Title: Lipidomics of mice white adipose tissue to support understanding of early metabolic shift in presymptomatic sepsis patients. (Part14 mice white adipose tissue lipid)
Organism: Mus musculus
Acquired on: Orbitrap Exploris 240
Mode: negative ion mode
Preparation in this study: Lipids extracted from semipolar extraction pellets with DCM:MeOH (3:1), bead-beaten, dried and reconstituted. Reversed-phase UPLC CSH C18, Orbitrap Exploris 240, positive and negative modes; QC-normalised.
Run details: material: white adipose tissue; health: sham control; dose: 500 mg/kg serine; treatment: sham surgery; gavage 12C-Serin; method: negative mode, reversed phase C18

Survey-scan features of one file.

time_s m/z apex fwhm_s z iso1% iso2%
86 549.091 2.7e5 3 1 37 91
86 224.027 2.5e5 4 - - -
86 572.384 2.1e5 4 - - -
86 612.999 1.8e5 3 - - -
86 974.155 1.6e5 3 1 98 -
86 497.092 1.5e5 4 1 42 -
86 703.348 1.5e5 3 - - -
86 688.039 1.4e5 3 - - -
86 489.829 1.3e5 57 - - -
86 641.017 1.3e5 3 - - -
86 730.086 1.1e5 5 - - -
86 676.025 1.0e5 5 - - -
86 614.996 1.0e5 5 - - -
86 507.121 9.7e4 3 - - -
86 610.063 9.6e4 5 - - -
86 629.066 8.6e4 3 - - -
86 227.493 7.7e4 4 - - -
86 644.963 7.3e4 5 - - -
86 377.273 7.2e4 6 - - -
86 702.908 7.2e4 4 - - -
87 642.015 1.2e5 4 - - -
87 729.177 8.5e4 6 - - -
87 323.900 7.1e4 5 - - -
90 261.892 1.4e5 33 - - -
90 506.289 6.4e4 4 - - -
91 677.981 1.7e5 4 - - -
91 571.929 2.5e5 5 1 43 88
91 299.002 2.4e5 66 - - -
91 225.008 2.4e5 3 - - -
91 447.064 2.4e5 3 1 47 -
91 466.073 2.1e5 3 1 27 8
91 417.207 1.8e5 3 1 16 -
91 436.132 1.6e5 3 - - -
91 502.138 1.6e5 31 1 26 -
91 430.096 1.4e5 3 1 20 -
91 489.209 9.4e4 3 - - -
91 424.108 8.4e4 3 - - -
91 252.997 8.4e4 70 - - -
91 655.976 8.2e4 4 1 59 61
91 461.214 7.3e4 3 - - -
91 449.109 7.3e4 3 - - -
91 498.105 6.2e4 3 - - -
91 485.086 6.0e4 3 - - -
91 487.082 5.9e4 3 - - -
91 575.923 5.8e4 5 - - -
92 207.976 1.5e5 91 - - -
92 637.052 7.7e4 4 1 62 -
93 255.822 1.4e5 33 - - -
93 627.982 7.5e4 3 - - -
95 655.062 1.3e5 4 1 47 29
95 665.955 7.4e4 4 1 39 35
95 663.958 6.8e4 4 - - -
95 673.987 8.5e4 4 1 65 74
97 228.960 1.0e5 33 - - -
98 257.819 1.4e5 36 - - -
98 228.846 5.8e4 24 - - -
99 440.091 7.2e4 3 - - -
100 219.175 3.1e5 5 1 14 -
100 204.974 1.7e5 33 - - -
100 254.957 7.1e4 33 - - -
101 478.134 8.3e4 3 1 32 66
101 234.761 1.9e5 90 - - -
101 683.057 1.5e5 3 1 59 34
101 691.953 1.2e5 3 1 50 81
101 567.089 9.4e4 4 1 55 30
101 701.982 7.8e4 3 1 51 58
101 620.156 6.3e4 3 - - -
102 564.344 8.9e4 3 1 38 -
103 412.043 7.3e4 4 - - -
103 414.040 6.4e4 3 - - -
104 533.040 1.4e5 4 1 44 23
104 551.965 9.0e4 3 1 29 49
104 541.937 7.2e4 4 1 25 56
104 637.053 6.7e4 6 1 45 29
107 223.840 1.0e5 64 - - -
108 215.868 4.5e5 33 - - -
108 263.889 1.1e5 31 - - -
108 231.932 8.3e4 19 - - -
108 265.850 6.7e4 31 - - -
108 339.916 6.0e4 19 - - -
108 349.944 5.9e4 25 - - -
109 341.049 2.9e5 68 - - -
109 541.980 2.9e5 4 1 41 66
109 506.050 2.7e5 3 1 32 44
109 485.963 2.7e5 4 1 27 -
109 516.079 2.4e5 4 - - -
109 552.009 2.2e5 3 1 35 28
109 473.938 2.0e5 3 - - -
109 490.003 1.5e5 3 - - -
109 517.080 1.5e5 3 1 36 -
109 471.941 1.4e5 4 1 34 -
109 523.056 1.2e5 3 1 41 -
109 531.952 1.1e5 4 1 37 91
109 313.968 1.0e5 25 - - -
109 500.032 9.8e4 3 - - -
109 305.936 9.7e4 24 - - -
109 474.033 9.1e4 3 1 32 -
109 231.871 8.8e4 69 - - -
109 475.935 8.0e4 3 - - -
109 494.245 8.0e4 44 - - -
